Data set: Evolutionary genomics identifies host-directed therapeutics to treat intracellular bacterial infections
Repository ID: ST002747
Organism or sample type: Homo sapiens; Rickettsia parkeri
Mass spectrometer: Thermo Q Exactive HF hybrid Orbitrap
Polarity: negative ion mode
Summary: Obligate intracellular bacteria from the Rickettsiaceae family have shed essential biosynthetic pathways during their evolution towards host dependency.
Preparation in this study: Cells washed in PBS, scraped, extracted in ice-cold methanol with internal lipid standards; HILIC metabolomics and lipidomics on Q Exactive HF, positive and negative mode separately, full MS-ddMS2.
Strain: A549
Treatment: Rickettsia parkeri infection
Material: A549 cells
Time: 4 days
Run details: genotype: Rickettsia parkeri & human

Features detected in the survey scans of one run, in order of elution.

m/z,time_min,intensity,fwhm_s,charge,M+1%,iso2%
323.0136,1.28,1.1e5,16,-,-,-
241.1445,1.28,1.0e5,3,-,-,-
379.1562,1.29,4.2e5,2,-,-,-
417.2106,1.29,4.1e5,2,-,-,-
183.0122,1.29,2.6e5,3,-,-,-
77.7926,1.29,1.9e5,2,-,-,-
339.8374,1.29,1.8e5,2,-,-,-
77.7940,1.29,1.5e5,2,-,-,-
137.0243,1.29,1.2e5,1,-,-,-
163.0400,1.29,1.2e5,2,-,-,-
223.0281,1.29,1.1e5,2,-,-,-
341.8345,1.29,9.5e4,1,-,-,-
353.2333,1.30,5.6e5,2,-,-,-
115.0400,1.30,4.1e5,2,-,-,-
75.0088,1.30,2.1e5,16,-,-,-
116.0353,1.30,1.7e5,16,-,-,-
132.8676,1.30,1.6e5,1,-,-,-
238.8582,1.30,1.0e6,5,-,-,-
240.8552,1.30,6.8e5,5,-,-,-
273.8272,1.30,5.9e5,4,-,-,-
275.8238,1.30,5.6e5,4,-,-,-
326.9032,1.31,4.9e5,2,-,-,-
367.9064,1.31,4.7e5,4,-,-,-
461.1590,1.31,4.4e5,2,-,-,-
180.9729,1.32,1.1e6,4,-,-,-
215.1287,1.32,1.1e6,2,-,-,-
152.9779,1.32,8.6e5,3,-,-,-
145.0868,1.32,8.5e5,3,-,-,-
264.9342,1.32,8.7e5,2,-,-,-
393.8935,1.32,6.7e5,2,-,-,-
212.9108,1.32,5.3e5,2,-,-,-
313.1745,1.32,4.9e5,4,-,-,-
62.2414,1.32,4.8e5,2,-,-,-
62.2405,1.32,4.7e5,2,-,-,-
411.1456,1.32,3.7e5,2,-,-,-
398.8870,1.32,3.5e5,2,-,-,-
447.1435,1.33,7.4e5,3,-,-,-
258.9158,1.33,7.0e5,3,-,-,-
425.1616,1.33,6.8e5,2,-,-,-
351.8434,1.33,5.7e5,3,-,-,-
433.1278,1.33,5.7e5,3,-,-,-
239.0959,1.33,5.4e5,1,-,-,-
318.8712,1.33,5.0e5,3,-,-,-
82.9719,1.33,3.5e5,23,-,-,-
353.8404,1.33,3.3e5,3,-,-,-
323.1684,1.33,3.1e5,4,-,-,-
170.9443,1.33,2.3e5,4,-,-,-
176.9979,1.34,3.4e5,2,-,-,-
251.0960,1.35,1.0e6,1,-,-,-
80.9749,1.35,5.3e5,25,-,-,-
187.8610,1.35,3.9e5,2,-,-,-
115.9206,1.35,3.8e5,2,-,-,-
228.0700,1.35,2.7e5,22,-,-,-
367.2128,1.35,2.5e5,1,-,-,-
102.9568,1.35,1.7e5,2,-,-,-
113.0606,1.36,7.4e5,3,-,-,-
115.0400,1.36,3.6e5,9,-,-,-
309.1530,1.36,3.5e5,3,-,-,-
189.8580,1.36,2.1e5,2,-,-,-
221.9030,1.36,2.1e5,3,-,-,-
152.9862,1.36,8.8e5,2,-,-,-
99.0452,1.36,2.3e5,2,-,-,-
295.1373,1.36,2.0e5,2,-,-,-
185.1182,1.36,1.7e5,2,-,-,-
465.2108,1.37,1.1e6,2,-,-,-
215.0925,1.37,9.7e5,2,1,11,-
201.8019,1.37,6.8e5,5,-,-,-
257.1395,1.37,3.6e5,2,-,-,-
125.0971,1.37,2.4e5,2,-,-,-
179.0349,1.37,2.2e5,2,-,-,-
209.0040,1.37,2.0e5,3,-,-,-
169.0869,1.37,1.8e5,3,-,-,-
227.0924,1.37,1.8e5,2,-,-,-
127.0401,1.37,1.8e5,2,-,-,-
211.0976,1.37,1.3e5,3,-,-,-
415.2637,1.37,1.2e5,2,-,-,-
287.1866,1.37,1.0e5,2,-,-,-
185.0819,1.38,8.0e5,2,-,-,-
353.2336,1.38,6.8e5,2,1,16,-
85.0295,1.38,6.4e5,1,-,-,-
199.0975,1.38,5.3e5,2,-,-,-
115.0764,1.38,5.0e5,1,-,-,-
243.1237,1.38,4.8e5,2,-,-,-
113.0087,1.38,4.3e5,2,-,-,-
197.0490,1.38,4.1e5,2,-,-,-
138.0560,1.38,4.0e5,2,-,-,-
125.0243,1.38,3.9e5,2,-,-,-
201.0768,1.38,3.6e5,2,-,-,-
227.1289,1.38,3.6e5,2,-,-,-
241.1445,1.38,3.5e5,2,-,-,-
112.9991,1.38,3.4e5,2,-,-,-
200.1292,1.38,3.4e5,1,-,-,-
169.0666,1.38,3.3e5,1,-,-,-
229.1082,1.38,3.2e5,2,-,-,-
164.0353,1.38,3.1e5,1,-,-,-
225.0076,1.38,3.0e5,2,-,-,-
229.1446,1.38,2.7e5,2,-,-,-
255.0873,1.38,2.6e5,2,-,-,-
231.1601,1.38,2.3e5,2,-,-,-
213.1133,1.38,2.2e5,3,-,-,-
273.1347,1.38,2.2e5,3,-,-,-
241.1082,1.38,2.1e5,2,-,-,-
191.0136,1.38,1.9e5,2,-,-,-
259.1189,1.38,1.9e5,2,-,-,-
257.1032,1.38,1.8e5,2,-,-,-
96.9601,1.38,1.7e5,3,-,-,-
491.1926,1.38,1.7e5,1,-,-,-
217.1446,1.38,1.7e5,2,-,-,-
90.9886,1.38,1.6e5,2,-,-,-
329.2340,1.38,1.6e5,2,-,-,-
213.0781,1.38,1.5e5,12,-,-,-
273.1709,1.38,1.4e5,2,-,-,-
269.1394,1.38,1.4e5,2,-,-,-
255.1238,1.38,1.3e5,2,-,-,-
245.1029,1.38,1.3e5,2,-,-,-
245.0964,1.38,1.3e5,2,-,-,-
259.1123,1.38,1.3e5,2,-,-,-
273.1274,1.38,1.3e5,2,-,-,-
345.1559,1.38,1.3e5,2,-,-,-
355.2496,1.38,1.3e5,2,-,-,-
217.1081,1.38,1.3e5,3,-,-,-
233.1030,1.38,1.2e5,2,-,-,-
349.0129,1.38,1.2e5,3,-,-,-
287.1141,1.38,1.2e5,2,-,-,-
381.0191,1.38,1.1e5,2,-,-,-
183.0662,1.38,1.1e5,3,-,-,-
773.5351,1.38,1.0e5,2,-,-,-
271.1188,1.38,1.0e5,3,-,-,-
317.0063,1.38,1.0e5,2,-,-,-
243.0872,1.38,9.9e4,2,-,-,-
271.1552,1.38,9.5e4,3,-,-,-
159.0662,1.38,1.2e6,2,-,-,-
167.9794,1.38,1.1e6,1,-,-,-
369.2284,1.38,9.1e5,2,1,22,-
127.0012,1.38,8.3e5,2,-,-,-
333.1125,1.38,6.6e5,2,-,-,-
124.9913,1.38,6.4e5,2,-,-,-
249.1530,1.38,5.8e5,2,-,-,-
159.0074,1.38,5.8e5,2,-,-,-
279.0809,1.38,5.0e5,2,-,-,-
172.0979,1.38,4.7e5,2,-,-,-
145.0505,1.38,4.7e5,2,-,-,-
328.2317,1.38,4.3e5,2,-,-,-
185.0278,1.38,4.0e5,1,-,-,-
388.2531,1.38,3.7e5,2,-,-,-
371.0597,1.38,3.6e5,1,-,-,-
390.2686,1.38,3.6e5,2,-,-,-
269.1313,1.38,3.4e5,2,-,-,-
141.0169,1.38,3.3e5,2,-,-,-
261.1345,1.38,2.9e5,2,-,-,-
321.0915,1.38,2.8e5,2,-,-,-
203.1289,1.38,2.5e5,2,-,-,-
447.1060,1.38,2.4e5,2,-,-,-
199.0070,1.38,2.2e5,2,-,-,-
259.1555,1.38,2.2e5,2,-,-,-
245.1396,1.38,2.2e5,2,-,-,-
155.0713,1.38,2.1e5,2,-,-,-
291.1200,1.38,2.0e5,1,-,-,-
253.0750,1.38,1.9e5,2,-,-,-
197.0820,1.38,1.8e5,2,-,-,-
256.1554,1.38,1.8e5,2,-,-,-
199.0613,1.38,1.8e5,2,-,-,-
71.0139,1.38,1.8e5,2,-,-,-
247.1188,1.38,1.7e5,2,-,-,-
79.9571,1.38,1.6e5,2,-,-,-
371.2445,1.38,1.5e5,2,-,-,-
745.5032,1.38,1.5e5,2,1,49,-
325.1662,1.38,1.5e5,2,-,-,-
273.0982,1.38,1.4e5,2,-,-,-
481.0130,1.38,1.4e5,2,-,-,-
463.0230,1.38,1.4e5,1,-,-,-
449.0068,1.38,1.4e5,2,-,-,-
513.0184,1.38,1.3e5,2,-,-,-
283.1553,1.38,1.3e5,3,-,-,-
747.5193,1.38,1.3e5,2,-,-,-
399.0097,1.38,1.3e5,3,-,-,-
400.1340,1.38,1.2e5,2,-,-,-
289.1295,1.38,1.1e5,2,-,-,-
417.0006,1.38,1.1e5,1,-,-,-
431.0159,1.38,1.1e5,2,-,-,-
285.1709,1.38,1.1e5,2,-,-,-
379.2490,1.38,1.1e5,2,-,-,-
502.2524,1.39,6.2e5,2,1,27,-
258.1533,1.39,4.8e5,2,-,-,-
244.1376,1.39,4.1e5,2,-,-,-
95.0251,1.39,4.1e5,2,-,-,-
362.8755,1.39,3.8e5,22,-,-,-
201.0880,1.39,2.5e5,2,-,-,-
376.1728,1.39,1.9e5,2,-,-,-
277.1225,1.39,1.8e5,2,-,-,-
830.5922,1.39,1.8e5,2,1,59,-
116.0538,1.39,1.7e5,1,-,-,-
828.5769,1.39,1.4e5,2,-,-,-
444.1600,1.39,1.2e5,2,-,-,-
495.0290,1.39,1.1e5,2,-,-,-
776.5457,1.40,1.1e6,4,1,46,20
804.5766,1.40,6.5e5,3,1,47,12
802.5614,1.40,5.6e5,3,1,50,-
774.5304,1.40,3.5e5,4,1,55,-
748.5144,1.40,2.4e5,5,1,46,-
277.1041,1.40,1.7e5,2,-,-,-
762.5661,1.40,1.4e5,3,1,65,-
800.5462,1.40,1.2e5,3,-,-,-
345.0916,1.40,1.0e5,1,-,-,-
147.0642,1.41,2.5e5,2,-,-,-
248.0800,1.41,1.6e5,4,-,-,-
61.9882,1.41,1.0e6,6,-,-,-
94.9950,1.41,3.7e5,5,-,-,-
447.1347,1.41,1.9e5,4,1,24,-
750.5291,1.41,1.9e5,4,1,37,15
207.9186,1.43,9.9e4,9,-,-,-
117.0556,1.44,7.8e5,2,-,-,-
96.9696,1.44,1.4e5,14,-,-,-
136.8630,1.44,5.0e5,3,-,-,-
143.0713,1.44,4.8e5,9,-,-,-
102.9488,1.44,2.8e5,9,-,-,-
136.9097,1.44,2.0e5,16,-,-,-
182.8965,1.44,1.4e5,19,-,-,-
92.9957,1.44,1.3e5,10,-,-,-
146.9233,1.44,1.2e5,9,-,-,-
94.9950,1.45,9.9e5,2,-,-,-
84.9512,1.45,5.2e5,2,-,-,-
98.0248,1.45,3.8e5,3,-,-,-
113.0080,1.45,3.0e5,4,-,-,-
192.9286,1.45,1.8e5,11,-,-,-
336.8587,1.45,1.8e5,5,-,-,-
240.9109,1.45,1.7e5,6,-,-,-
144.9432,1.45,9.4e4,14,-,-,-
170.8708,1.46,4.3e5,10,-,-,-
112.9644,1.46,2.5e5,6,-,-,-
188.9331,1.46,2.1e5,13,-,-,-
128.8780,1.46,1.7e5,5,-,-,-
112.9819,1.46,1.3e5,2,-,-,-
180.8996,1.46,4.8e5,18,-,-,-
172.8678,1.46,2.8e5,7,-,-,-
126.8809,1.46,2.4e5,4,-,-,-
258.9159,1.46,1.8e5,11,-,-,-
158.8467,1.47,3.2e5,15,-,-,-
191.8550,1.47,1.5e5,6,-,-,-
189.9316,1.47,1.1e5,10,-,-,-
238.8583,1.48,1.3e5,6,-,-,-
140.9860,1.48,2.5e5,23,-,-,-
141.8679,1.48,1.5e5,6,-,-,-
214.8800,1.48,1.3e5,4,-,-,-
143.8651,1.48,9.4e4,4,-,-,-
299.9191,1.49,4.0e5,15,-,-,-
161.8424,1.49,1.2e5,16,-,-,-
163.8395,1.49,1.0e5,17,-,-,-
90.9884,1.50,2.0e5,6,-,-,-
166.8330,1.50,1.6e5,15,-,-,-
83.0364,1.51,2.1e5,3,-,-,-
216.9804,1.51,1.6e5,5,-,-,-
242.9284,1.51,1.0e5,5,-,-,-
185.0430,1.52,2.6e5,4,-,-,-
206.9517,1.52,9.8e4,5,-,-,-
126.8809,1.53,1.4e5,8,-,-,-
175.0142,1.53,9.8e4,4,-,-,-
97.0659,1.54,8.7e5,2,1,6,-
134.0472,1.55,3.0e5,24,-,-,-
241.9206,1.55,1.2e5,6,-,-,-
217.8655,1.55,1.1e5,10,-,-,-
261.8132,1.55,1.1e5,11,-,-,-
259.8162,1.55,7.5e5,11,-,-,-
101.0244,1.55,4.1e5,5,-,-,-
297.8691,1.55,1.5e5,11,-,-,-
299.8661,1.55,1.4e5,11,-,-,-
315.8333,1.55,1.3e5,10,-,-,-
261.8924,1.55,1.1e5,11,-,-,-
221.8424,1.55,1.1e5,7,-,-,-
227.0537,1.55,9.8e4,4,-,-,-
203.9367,1.55,9.7e4,12,-,-,-
317.8303,1.55,9.2e4,7,-,-,-
116.9285,1.56,7.2e5,7,-,-,-
283.9311,1.56,9.7e4,3,-,-,-
129.0557,1.57,8.5e5,4,-,-,-
89.0244,1.58,1.2e6,2,-,-,-
100.9336,1.58,8.1e5,4,-,-,-
153.8685,1.58,1.6e5,5,-,-,-
219.8453,1.58,1.6e5,11,-,-,-
163.8973,1.58,1.6e5,7,-,-,-
179.8404,1.58,1.4e5,11,-,-,-
116.9208,1.58,1.1e5,5,-,-,-
169.8339,1.58,1.1e5,4,-,-,-
167.8367,1.58,1.0e5,5,-,-,-
61.9883,1.58,1.1e6,3,-,-,-
205.8397,1.58,4.6e5,11,-,-,-
207.8367,1.58,4.4e5,11,-,-,-
83.0251,1.58,3.0e5,9,-,-,-
143.0349,1.58,2.7e5,3,-,-,-
173.9261,1.58,2.1e5,8,-,-,-
223.9000,1.58,2.0e5,15,-,-,-
215.8685,1.58,1.8e5,11,-,-,-
99.0451,1.58,1.6e5,3,-,-,-
256.8220,1.58,1.5e5,11,-,-,-
258.8189,1.58,1.5e5,11,-,-,-
253.8269,1.58,1.3e5,11,-,-,-
155.8656,1.58,1.3e5,4,-,-,-
265.8509,1.58,1.2e5,12,-,-,-
209.8338,1.59,1.6e5,8,-,-,-
221.9028,1.62,5.4e5,15,-,-,-
92.9280,1.62,4.3e5,11,-,-,-
102.9568,1.62,2.6e5,16,-,-,-
94.9251,1.63,2.7e5,12,-,-,-
91.0203,1.63,2.0e5,7,-,-,-
113.0085,1.63,1.1e5,7,-,-,-
104.9538,1.63,9.3e4,15,-,-,-
90.9881,1.65,2.4e5,4,-,-,-
84.9512,1.67,4.0e5,5,-,-,-
126.8809,1.67,9.7e4,3,-,-,-
305.9474,1.67,1.4e5,4,-,-,-
325.8612,1.67,1.3e5,4,-,-,-
222.9779,1.67,1.1e5,4,-,-,-
327.8580,1.67,1.0e5,4,-,-,-
121.0294,1.68,9.6e5,5,1,7,-
93.0458,1.68,4.5e5,10,1,5,-
145.0506,1.68,3.4e5,12,-,-,-
269.0546,1.68,1.8e5,5,-,-,-
267.0577,1.69,4.8e5,5,-,-,-
187.0612,1.69,2.6e5,8,-,-,-
171.0662,1.69,1.5e5,7,-,-,-
231.0862,1.69,1.1e5,5,-,-,-
289.0395,1.70,2.2e5,5,-,-,-
299.0683,1.70,1.8e5,5,-,-,-
233.0767,1.70,1.7e5,6,-,-,-
181.0481,1.70,1.5e5,3,-,-,-
215.0926,1.70,1.5e5,6,-,-,-
197.0931,1.72,3.0e5,6,-,-,-
171.0274,1.72,1.3e5,2,-,-,-
331.0055,1.72,9.6e4,8,-,-,-
112.9646,1.72,9.4e4,4,-,-,-
129.0193,1.73,9.7e5,8,1,5,-
91.0057,1.73,2.1e5,8,-,-,-
245.1030,1.73,1.5e5,8,-,-,-
316.0583,1.73,1.5e5,3,-,-,-
73.0295,1.73,1.1e5,2,-,-,-
121.9440,1.73,1.1e5,4,-,-,-
85.0295,1.73,9.9e4,7,-,-,-
119.9469,1.74,3.1e5,3,-,-,-
197.8897,1.74,1.5e5,5,-,-,-
209.0455,1.75,8.8e5,12,1,10,-
191.8551,1.75,3.9e5,6,-,-,-
167.9316,1.75,1.7e5,5,-,-,-
130.0590,1.75,9.9e4,11,-,-,-
115.0036,1.76,5.9e5,12,1,4,-
185.8656,1.76,2.3e5,7,-,-,-
143.8650,1.76,2.1e5,5,-,-,-
103.9200,1.76,9.2e4,1,-,-,-
124.9839,1.77,1.1e6,2,-,-,-
141.8679,1.77,3.5e5,5,-,-,-
175.9812,1.77,1.2e5,5,-,-,-
333.8996,1.77,1.0e5,26,-,-,-
91.0192,1.77,2.4e5,14,-,-,-
241.8266,1.79,1.3e5,3,-,-,-
241.9686,1.81,2.1e5,2,-,-,-
214.8221,1.83,1.4e5,9,-,-,-
241.8307,1.84,2.9e5,6,-,-,-
207.9186,1.84,5.3e5,36,-,-,-
129.9757,1.84,2.6e5,36,-,-,-
186.8976,1.84,2.5e5,33,-,-,-
241.9646,1.84,1.9e5,4,-,-,-
226.9091,1.84,1.3e5,14,-,-,-
224.9087,1.85,6.1e5,30,-,-,-
170.8840,1.85,2.7e5,31,-,-,-
254.1357,1.85,2.2e5,9,-,-,-
213.9166,1.85,2.1e5,28,-,-,-
241.9114,1.85,1.6e5,19,-,-,-
379.8655,1.85,1.5e5,15,-,-,-
214.9352,1.85,1.1e5,3,-,-,-
103.9200,1.86,4.4e5,6,-,-,-
80.9749,1.86,4.1e5,171,-,-,-
616.2388,1.86,9.9e4,10,-,-,-
247.8923,1.86,2.6e5,28,-,-,-
232.8587,1.86,1.8e5,28,-,-,-
124.9911,1.86,1.1e5,8,-,-,-
216.8832,1.87,1.3e5,24,-,-,-
214.8851,1.88,1.2e5,3,-,-,-
91.0198,1.89,2.4e5,8,-,-,-
163.9287,1.90,1.3e5,6,-,-,-
234.8557,1.95,1.2e5,26,-,-,-
219.0873,1.96,1.1e5,4,-,-,-
91.0051,1.97,2.0e5,5,-,-,-
212.8846,1.98,6.5e5,34,-,-,-
181.8374,1.98,1.8e5,21,-,-,-
196.8113,1.98,1.1e5,14,-,-,-
316.9211,1.98,4.0e5,23,-,-,-
249.9217,1.98,3.1e5,33,1,23,-
282.8411,1.98,3.0e5,22,-,-,-
167.9793,1.98,2.2e5,8,-,-,-
209.8338,1.98,1.5e5,6,-,-,-
316.9093,1.98,1.4e5,16,-,-,-
188.8946,1.98,9.8e4,18,-,-,-
91.0200,1.99,2.4e5,6,-,-,-
166.0509,1.99,2.3e5,32,-,-,-
204.9319,1.99,1.8e5,35,-,-,-
241.9127,1.99,1.6e5,25,-,-,-
311.8571,1.99,1.3e5,21,-,-,-
207.0121,1.99,1.2e5,9,-,-,-
179.8403,2.00,2.1e5,18,-,-,-
163.8973,2.00,1.1e5,10,-,-,-
122.8939,2.00,3.8e5,34,-,-,-
